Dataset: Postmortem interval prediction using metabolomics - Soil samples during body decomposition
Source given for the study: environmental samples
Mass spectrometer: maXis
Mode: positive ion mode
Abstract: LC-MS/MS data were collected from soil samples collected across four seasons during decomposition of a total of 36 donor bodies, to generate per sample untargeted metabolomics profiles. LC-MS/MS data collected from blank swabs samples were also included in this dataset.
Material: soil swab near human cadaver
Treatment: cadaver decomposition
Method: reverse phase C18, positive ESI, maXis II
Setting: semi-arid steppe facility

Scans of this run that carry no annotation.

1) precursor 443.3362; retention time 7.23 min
217.1190 <0.06>
229.1938 <0.06>
255.1603 <0.06>
273.2529 <0.06>
303.1979 <0.12>
409.3719 <0.07>
425.3503 <0.09>
426.3380 <0.11>
427.3479 <0.14>
428.3625 <0.07>
441.2504 <0.07>
441.3234 <0.09>
441.3851 <0.06>
443.3357 <1.00>

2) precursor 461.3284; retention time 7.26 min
153.1290 <0.03>
177.0528 <0.03>
293.1367 <0.03>
423.2979 <0.03>
440.3529 <0.04>
441.3362 <0.03>
442.3269 <0.03>
443.3558 <0.05>
445.2925 <0.03>
445.3390 <0.03>
458.3721 <0.06>
459.2542 <0.04>
459.3516 <0.11>
461.3229 <1.00>

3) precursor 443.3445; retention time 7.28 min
95.0877 <0.27>
134.0843 <0.21>
141.0964 <0.24>
163.1488 <0.21>
171.1158 <0.30>
237.1516 <0.23>
243.1487 <0.22>
259.0371 <0.35>
311.2481 <0.33>
315.0899 <0.41>
409.3392 <0.32>
427.3189 <0.96>
427.3582 <0.69>
441.3240 <1.00>

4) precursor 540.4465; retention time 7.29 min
103.0763 <0.45>
127.1157 <0.38>
131.0754 <0.40>
133.0890 <1.00>
139.1181 <0.50>
205.1528 <0.40>
232.1593 <0.38>
257.2577 <0.44>
275.2065 <0.47>
327.1969 <0.51>
384.2910 <0.44>
521.3807 <0.47>
523.4138 <0.82>
537.4091 <0.89>

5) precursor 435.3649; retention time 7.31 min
125.1352 <0.20>
133.0880 <0.32>
178.1005 <0.21>
211.1003 <0.19>
287.2874 <0.19>
337.3187 <0.20>
369.3479 <0.21>
397.3429 <0.20>
414.2035 <0.46>
415.3205 <0.25>
416.3496 <0.38>
417.3478 <0.23>
433.3443 <0.23>
435.3694 <1.00>

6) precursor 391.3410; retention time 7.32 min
89.0614 <0.25>
103.0746 <0.07>
105.0663 <0.07>
125.0401 <0.08>
133.0842 <0.09>
177.1195 <0.07>
177.1370 <0.07>
195.0767 <0.06>
195.1226 <0.20>
199.1480 <0.06>
263.2127 <0.06>
263.2400 <0.06>
351.2592 <0.09>
391.3433 <1.00>

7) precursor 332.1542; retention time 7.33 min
99.0658 <0.08>
133.1534 <0.17>
139.1491 <0.16>
149.0344 <0.15>
149.0634 <1.00>
150.0629 <0.35>
151.0903 <0.17>
207.1057 <0.18>
233.0725 <0.15>
255.1480 <0.06>
261.1428 <0.10>
293.2233 <0.16>
315.2418 <0.14>
330.1795 <0.14>

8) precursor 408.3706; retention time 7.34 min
121.1032 <0.09>
151.0951 <0.12>
161.1304 <0.10>
165.0979 <0.10>
195.0981 <0.14>
196.1188 <0.09>
253.1980 <0.09>
391.2746 <0.17>
391.3102 <0.25>
391.3433 <1.00>
391.3910 <0.09>
392.3433 <0.24>
393.3327 <0.15>
408.3708 <0.16>

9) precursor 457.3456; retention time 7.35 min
163.1170 <0.03>
173.1221 <0.05>
207.1793 <0.03>
219.1675 <0.02>
227.1292 <0.03>
411.3361 <0.03>
421.2856 <0.02>
437.3415 <0.05>
439.3135 <0.04>
441.2972 <0.05>
441.3267 <0.03>
455.2764 <0.05>
455.3456 <0.11>
457.3502 <1.00>

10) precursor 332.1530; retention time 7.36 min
149.0084 <0.14>
149.0351 <0.09>
149.0621 <1.00>
151.0649 <0.07>
175.1525 <0.03>
208.0226 <0.08>
239.2310 <0.10>
294.1221 <0.11>
315.1998 <0.08>
330.2609 <0.07>

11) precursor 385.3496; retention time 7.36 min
159.1207 <0.24>
163.1098 <0.19>
173.1363 <0.42>
217.1485 <0.20>
219.2236 <0.14>
229.1589 <0.17>
289.1802 <0.16>
366.3152 <0.17>
367.3312 <0.58>
368.2885 <0.27>
368.3479 <0.61>
383.2665 <0.65>
383.2944 <0.65>
385.3502 <1.00>

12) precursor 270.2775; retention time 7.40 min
88.0709 <0.02>
100.0633 <0.05>
123.1189 <0.04>
153.1337 <0.04>
163.1534 <0.05>
172.1470 <0.03>
186.1867 <0.05>
193.1237 <0.03>
231.1279 <0.08>
233.2108 <0.04>
233.2280 <0.03>
251.1161 <0.03>
252.2013 <0.04>
270.2789 <1.00>
